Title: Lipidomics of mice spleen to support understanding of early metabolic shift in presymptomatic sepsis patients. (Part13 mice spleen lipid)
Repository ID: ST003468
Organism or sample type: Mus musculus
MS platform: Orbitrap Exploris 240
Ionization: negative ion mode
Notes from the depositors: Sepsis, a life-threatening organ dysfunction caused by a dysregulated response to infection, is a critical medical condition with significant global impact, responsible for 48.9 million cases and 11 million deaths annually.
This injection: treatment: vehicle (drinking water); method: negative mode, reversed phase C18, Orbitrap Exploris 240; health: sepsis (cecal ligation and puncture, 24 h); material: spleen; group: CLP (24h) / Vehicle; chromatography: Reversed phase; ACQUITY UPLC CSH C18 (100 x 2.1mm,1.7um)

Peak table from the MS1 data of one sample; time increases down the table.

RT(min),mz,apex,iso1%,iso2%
7.27,862.554,1.3e5,41,-
7.27,371.065,1.2e5,-,-
7.27,801.126,1.1e5,73,-
7.28,491.359,3.0e5,33,-
7.28,878.216,1.3e5,-,-
7.29,297.047,1.4e5,-,-
7.29,893.469,1.2e5,-,-
7.29,978.507,1.2e5,55,-
7.29,1027.231,1.0e5,79,72
7.30,1154.463,1.3e5,64,-
7.30,941.543,1.1e5,-,-
7.31,760.513,5.5e5,49,-
7.31,884.518,2.3e5,-,-
7.31,1031.536,1.4e5,-,-
7.31,1017.485,1.2e5,60,-
7.31,1014.480,1.2e5,-,-
7.31,879.215,1.1e5,57,45
7.32,803.196,2.9e5,79,64
7.32,877.215,1.8e5,-,-
7.33,816.531,5.9e5,52,51
7.33,1024.504,4.5e5,56,20
7.33,830.495,3.8e5,60,-
7.33,892.464,2.9e5,-,-
7.33,843.549,2.5e5,-,-
7.33,1086.475,1.7e5,72,29
7.33,1092.494,1.6e5,69,-
7.33,960.453,1.6e5,35,-
7.33,940.540,1.5e5,-,-
7.33,972.492,1.3e5,-,-
7.33,1040.478,1.1e5,62,-
7.33,522.195,1.0e5,32,-
7.34,911.570,5.0e5,49,15
7.34,962.534,3.9e5,51,17
7.34,878.522,3.1e5,58,20
7.34,910.522,2.3e5,-,-
7.34,494.245,2.1e5,-,-
7.34,946.494,1.6e5,52,35
7.34,898.481,1.0e5,-,-
7.39,493.242,6.1e5,-,-
7.40,256.955,8.3e5,-,-
7.40,685.481,1.2e5,49,-
7.41,720.497,2.7e5,57,19
7.41,252.997,1.5e5,-,-
7.42,299.002,4.1e5,9,-
7.42,207.837,2.9e5,-,-
7.42,228.960,1.3e5,-,-
7.42,231.918,1.3e5,-,-
7.43,219.845,7.1e5,-,-
7.43,221.842,4.8e5,-,-
7.43,879.594,2.0e5,-,-
7.43,217.865,1.8e5,-,-
7.44,205.840,2.8e5,-,-
7.44,261.892,2.2e5,-,-
7.44,209.834,1.1e5,-,-
7.46,255.822,1.8e5,-,-
7.47,502.137,2.8e5,-,-
7.47,492.109,2.0e5,-,-
7.47,257.819,1.8e5,-,-
7.48,494.106,1.8e5,-,-
7.49,310.931,1.4e5,-,-
7.49,254.957,1.4e5,-,-
7.50,892.171,3.6e5,-,-
7.50,860.186,3.5e5,-,-
7.50,954.049,2.2e5,-,-
7.50,842.546,1.9e5,-,-
7.50,968.085,1.9e5,88,75
7.50,988.550,1.8e5,-,-
7.50,982.087,1.6e5,-,-
7.51,952.051,2.2e5,-,-
7.51,1051.525,1.5e5,-,-
7.51,858.187,1.1e5,-,-
7.52,861.183,3.1e5,55,28
7.52,653.087,2.7e5,-,-
7.52,962.469,2.5e5,50,-
7.52,671.099,2.5e5,60,43
7.52,203.074,2.4e5,-,-
7.52,855.585,2.3e5,-,-
7.52,744.052,2.3e5,-,-
7.52,880.153,2.2e5,77,-
7.52,597.485,1.9e5,-,-
7.52,201.071,1.4e5,-,-
7.52,904.537,1.1e5,-,-
7.52,299.866,1.1e5,-,-
7.52,920.204,1.0e5,-,-
7.53,920.562,5.6e5,57,-
7.53,203.087,5.3e5,-,-
7.53,648.482,4.9e5,40,-
7.53,859.185,4.7e5,-,-
7.53,730.106,4.5e5,56,21
7.53,931.153,3.8e5,64,-
7.53,982.533,3.1e5,55,-
7.53,962.080,2.8e5,80,81
7.53,654.089,1.9e5,-,-
7.53,787.532,1.6e5,-,-
7.53,955.053,1.2e5,-,-
7.53,989.553,1.1e5,-,-
7.53,811.483,1.1e5,-,-
7.54,832.511,6.3e5,47,-
7.54,893.158,6.0e5,83,73
7.54,734.534,3.9e5,54,-
7.54,853.134,2.6e5,58,99
7.54,856.510,2.5e5,63,-
7.54,744.227,2.4e5,-,-
7.54,900.498,2.1e5,54,-
7.54,1050.520,1.9e5,-,-
7.54,857.129,1.4e5,-,-
7.54,930.112,1.4e5,-,-
7.54,1030.457,1.4e5,-,-
7.54,902.175,1.3e5,-,-
7.54,926.501,1.2e5,-,-
7.54,983.088,1.2e5,-,-
7.54,1023.438,9.9e4,-,-
7.55,894.481,4.9e5,42,14
7.55,790.530,4.8e5,18,-
7.55,570.466,3.4e5,32,32
7.55,953.051,2.1e5,-,-
7.55,956.122,1.6e5,75,-
7.55,882.152,1.5e5,-,-
7.55,803.104,1.4e5,76,-
7.55,994.490,1.4e5,-,-
7.55,772.527,1.3e5,-,-
7.55,869.563,1.0e5,-,-
7.56,953.121,3.6e5,72,73
7.56,918.481,2.0e5,-,-
7.56,761.553,1.5e5,72,-
7.56,656.068,1.3e5,-,-
7.56,657.067,1.1e5,-,-
7.56,848.484,1.1e5,-,-
7.57,786.528,2.7e5,-,-
7.57,736.534,1.9e5,-,-
7.57,687.149,1.6e5,-,-
7.57,1024.440,1.3e5,-,-
7.59,922.494,2.2e5,-,-
7.59,993.486,1.8e5,-,-
7.59,967.173,1.3e5,88,-
7.59,742.538,1.1e5,-,-
7.60,860.518,3.4e5,-,-
7.60,794.530,3.1e5,48,-
7.60,203.082,2.0e5,-,-
7.60,1130.463,1.8e5,-,-
7.60,814.540,1.6e5,-,-
7.61,819.550,3.5e5,42,-
7.61,685.151,3.4e5,57,-
7.61,1062.477,2.2e5,61,-
7.61,879.122,1.1e5,-,-
7.61,1084.466,1.1e5,-,-
7.62,505.051,3.6e5,-,-
7.62,1001.508,3.5e5,-,-
7.62,346.018,2.7e5,-,-
7.62,834.567,2.3e5,75,-
7.62,886.519,2.0e5,-,-
7.62,1007.535,1.7e5,-,-
7.62,916.540,1.7e5,77,42
7.62,948.491,1.3e5,64,-
7.62,924.494,1.1e5,-,-
7.63,938.534,5.1e5,55,-
7.63,757.191,4.8e5,76,69
7.63,854.522,4.2e5,50,-
7.63,445.085,3.4e5,-,-
7.63,446.085,1.7e5,-,-
7.63,642.108,1.3e5,-,-
7.63,984.533,1.2e5,-,-
7.63,828.195,1.1e5,-,-
7.63,936.536,1.0e5,-,-
7.64,792.531,7.1e5,55,-
7.64,593.122,6.2e5,62,-
7.64,1068.492,2.0e5,70,-
7.64,990.480,1.6e5,92,-
7.64,1061.474,1.6e5,-,-
7.65,1000.505,5.5e5,-,-
7.65,829.193,5.3e5,71,59
7.65,506.052,1.8e5,-,-
7.65,641.106,1.7e5,-,-
7.65,887.530,1.7e5,36,-
7.65,858.526,1.6e5,44,-
7.65,507.049,1.0e5,-,-
7.66,820.188,8.0e5,76,58
7.66,952.096,3.6e5,72,54
7.66,862.515,1.4e5,-,-
7.66,271.007,1.2e5,-,-
7.66,916.164,1.2e5,83,-
7.67,942.066,1.7e5,85,108
7.67,847.086,1.7e5,70,89
7.67,928.506,1.6e5,-,-
7.67,1006.523,1.3e5,-,-
7.67,920.497,1.2e5,-,-
7.67,1016.479,1.2e5,-,-
7.67,1002.510,1.1e5,-,-
7.67,1008.542,1.1e5,-,-
7.67,923.496,1.1e5,-,-
7.68,900.121,1.7e5,87,-
7.68,954.508,1.4e5,-,-
7.68,890.090,1.1e5,87,-
7.70,884.053,5.0e5,63,48
7.70,882.055,4.2e5,75,-
7.71,688.492,2.4e5,41,-
7.73,223.840,1.1e5,-,-
7.73,254.957,1.0e5,-,-
7.73,219.892,1.0e5,-,-
7.74,303.939,1.0e5,-,-
